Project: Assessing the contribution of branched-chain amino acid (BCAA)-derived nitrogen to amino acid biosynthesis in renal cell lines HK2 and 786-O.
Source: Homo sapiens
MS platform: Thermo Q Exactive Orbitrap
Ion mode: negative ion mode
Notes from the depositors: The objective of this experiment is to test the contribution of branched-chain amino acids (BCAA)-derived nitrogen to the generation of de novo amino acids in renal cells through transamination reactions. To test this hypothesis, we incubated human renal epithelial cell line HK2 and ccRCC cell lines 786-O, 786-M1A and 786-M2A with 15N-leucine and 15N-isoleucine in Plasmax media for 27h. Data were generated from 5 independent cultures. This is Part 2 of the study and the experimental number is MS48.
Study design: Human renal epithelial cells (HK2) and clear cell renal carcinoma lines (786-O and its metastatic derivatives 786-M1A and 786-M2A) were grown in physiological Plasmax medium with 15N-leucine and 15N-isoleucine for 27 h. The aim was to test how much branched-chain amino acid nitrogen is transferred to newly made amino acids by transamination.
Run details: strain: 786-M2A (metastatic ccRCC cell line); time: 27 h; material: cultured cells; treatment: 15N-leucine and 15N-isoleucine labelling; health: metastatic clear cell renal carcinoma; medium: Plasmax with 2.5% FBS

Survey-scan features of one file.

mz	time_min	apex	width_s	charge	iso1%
400.867	17.52	1.1e8	15	1	4
334.896	17.52	9.3e7	16	1	4
294.903	17.52	7.4e7	18	1	4
122.967	17.52	3.9e7	25	1	1
440.860	17.52	3.4e7	15	1	5
347.885	17.52	3.0e7	14	1	4
268.924	17.52	2.9e7	18	1	3
206.949	17.52	2.7e7	20	1	3
506.831	17.52	2.5e7	14	1	6
312.914	17.52	2.4e7	18	1	3
685.773	17.52	3.2e6	10	-	-
453.849	17.52	3.0e6	11	-	-
246.942	17.52	2.7e6	18	-	-
314.899	17.52	2.6e6	14	-	-
348.387	17.52	2.6e6	13	2	45
362.891	17.52	2.3e6	16	-	-
590.814	17.52	2.2e6	14	-	-
449.860	17.52	1.3e6	14	-	-
526.826	17.52	1.2e6	10	-	-
482.870	17.52	1.1e6	14	-	-
162.960	17.54	1.3e8	22	1	1
100.985	17.54	7.2e7	25	-	-
188.939	17.54	6.1e7	22	1	3
184.967	17.54	4.0e7	24	1	3
144.975	17.54	2.0e7	24	1	3
272.921	17.54	1.5e7	20	1	4
484.850	17.54	8.3e6	16	1	7
171.960	17.54	5.1e6	20	-	-
96.988	17.54	3.7e6	11	-	-
378.885	17.54	3.6e6	18	-	-
356.904	17.54	3.0e6	18	-	-
256.926	17.54	3.0e6	20	-	-
204.970	17.54	3.0e6	22	-	-
270.942	17.54	2.8e6	16	1	3
401.369	17.54	2.6e6	14	-	-
296.919	17.54	2.5e6	18	-	-
310.934	17.54	2.3e6	18	-	-
376.906	17.54	2.2e6	16	-	-
416.899	17.54	1.7e6	14	-	-
389.877	17.54	1.5e6	14	-	-
